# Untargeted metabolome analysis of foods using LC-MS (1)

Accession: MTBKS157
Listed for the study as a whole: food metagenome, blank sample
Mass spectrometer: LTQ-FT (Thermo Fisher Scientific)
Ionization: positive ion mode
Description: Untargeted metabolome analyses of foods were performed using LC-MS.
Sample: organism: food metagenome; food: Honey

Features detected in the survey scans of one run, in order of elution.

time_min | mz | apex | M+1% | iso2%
41.44 | 529.218 | 4.6e4 | 27 | -
41.44 | 306.133 | 1.8e4 | - | -
41.44 | 468.248 | 1.7e4 | - | -
41.44 | 687.268 | 1.7e4 | - | -
41.44 | 313.175 | 1.5e4 | - | -
41.44 | 562.285 | 7.2e3 | - | -
41.50 | 669.257 | 3.6e4 | 33 | -
41.50 | 338.180 | 3.2e4 | - | -
41.50 | 613.790 | 2.4e4 | - | -
41.50 | 285.133 | 2.4e4 | - | -
41.50 | 964.822 | 2.1e4 | - | -
41.50 | 460.348 | 1.1e4 | - | -
41.50 | 359.111 | 8.8e3 | - | -
41.55 | 704.296 | 7.2e4 | 31 | -
41.55 | 333.190 | 1.3e4 | - | -
41.60 | 528.264 | 3.0e4 | - | -
41.60 | 237.123 | 1.0e4 | - | -
41.60 | 253.092 | 7.5e3 | - | -
41.60 | 145.050 | 5.2e3 | - | -
41.66 | 511.238 | 2.2e4 | - | -
41.66 | 319.174 | 1.4e4 | - | -
41.66 | 311.102 | 1.2e4 | - | -
41.72 | 495.243 | 7.5e4 | 26 | -
41.72 | 533.198 | 4.4e4 | 23 | -
41.72 | 612.645 | 1.6e4 | - | -
41.78 | 368.191 | 2.4e4 | - | -
41.78 | 499.207 | 1.1e4 | - | -
41.78 | 354.212 | 9.7e3 | - | -
41.78 | 297.132 | 6.8e3 | - | -
41.81 | 526.250 | 7.1e4 | 23 | -
41.81 | 886.476 | 4.4e4 | 45 | -
41.81 | 498.259 | 2.7e4 | - | -
41.81 | 455.191 | 2.5e4 | - | -
41.81 | 727.203 | 2.4e4 | - | -
41.81 | 962.239 | 1.7e4 | - | -
41.81 | 750.202 | 1.6e4 | - | -
41.81 | 413.170 | 1.6e4 | - | -
41.81 | 828.376 | 1.6e4 | - | -
41.81 | 610.561 | 1.3e4 | - | -
41.81 | 547.170 | 1.2e4 | - | -
41.81 | 1125.879 | 9.7e3 | - | -
41.84 | 843.092 | 2.1e4 | - | -
41.84 | 1120.602 | 1.4e4 | - | -
41.84 | 315.180 | 1.1e4 | - | -
41.84 | 966.107 | 8.0e3 | - | -
41.84 | 343.124 | 7.6e3 | - | -
41.84 | 453.174 | 5.4e3 | - | -
41.88 | 473.201 | 4.0e4 | - | -
41.88 | 355.172 | 2.8e4 | - | -
41.88 | 306.132 | 1.4e4 | - | -
41.88 | 373.144 | 9.1e3 | - | -
41.93 | 564.359 | 1.0e4 | - | -
41.93 | 389.216 | 9.6e3 | - | -
41.93 | 277.091 | 8.9e3 | - | -
41.93 | 325.209 | 7.4e3 | - | -
41.99 | 630.245 | 2.2e4 | - | -
41.99 | 551.261 | 1.3e4 | - | -
42.05 | 287.221 | 6.3e3 | - | -
42.11 | 687.271 | 1.4e4 | - | -
42.18 | 529.217 | 5.6e4 | - | -
42.18 | 297.096 | 1.2e4 | - | -
42.18 | 241.143 | 7.8e3 | - | -
42.23 | 356.133 | 1.8e4 | - | -
42.23 | 360.150 | 1.7e4 | - | -
42.23 | 631.247 | 1.1e4 | - | -
42.23 | 290.075 | 1.1e4 | - | -
42.28 | 443.190 | 7.2e4 | - | -
42.28 | 511.240 | 2.1e4 | - | -
42.28 | 740.380 | 2.0e4 | - | -
42.28 | 342.140 | 1.6e4 | - | -
42.28 | 324.143 | 1.4e4 | - | -
42.28 | 453.174 | 1.0e4 | - | -
42.28 | 337.186 | 8.6e3 | - | -
42.28 | 405.096 | 6.6e3 | - | -
42.33 | 373.148 | 5.6e4 | - | -
42.33 | 359.149 | 4.0e4 | - | -
42.33 | 341.138 | 3.7e4 | - | -
42.33 | 324.207 | 3.0e4 | - | -
42.33 | 294.181 | 1.7e4 | - | -
42.33 | 563.173 | 8.9e3 | - | -
42.38 | 671.276 | 1.3e4 | - | -
42.38 | 471.186 | 1.1e4 | - | -
42.43 | 369.117 | 3.7e4 | - | -
42.43 | 309.133 | 2.8e4 | - | -
42.43 | 489.196 | 2.4e4 | - | -
42.43 | 395.160 | 2.3e4 | - | -
42.43 | 547.209 | 1.8e4 | - | -
42.43 | 440.154 | 1.7e4 | - | -
42.43 | 729.240 | 1.3e4 | - | -
42.43 | 474.206 | 1.0e4 | - | -
42.48 | 329.160 | 1.5e4 | - | -
42.48 | 187.133 | 1.2e4 | - | -
42.48 | 327.143 | 8.8e3 | - | -
42.48 | 363.216 | 6.5e3 | - | -
42.53 | 347.123 | 5.8e4 | 21 | -
42.53 | 706.311 | 2.1e4 | - | -
42.53 | 179.538 | 9.7e3 | - | -
42.53 | 297.133 | 9.0e3 | - | -
42.59 | 463.228 | 7.4e4 | 27 | -
42.59 | 666.322 | 2.9e4 | - | -
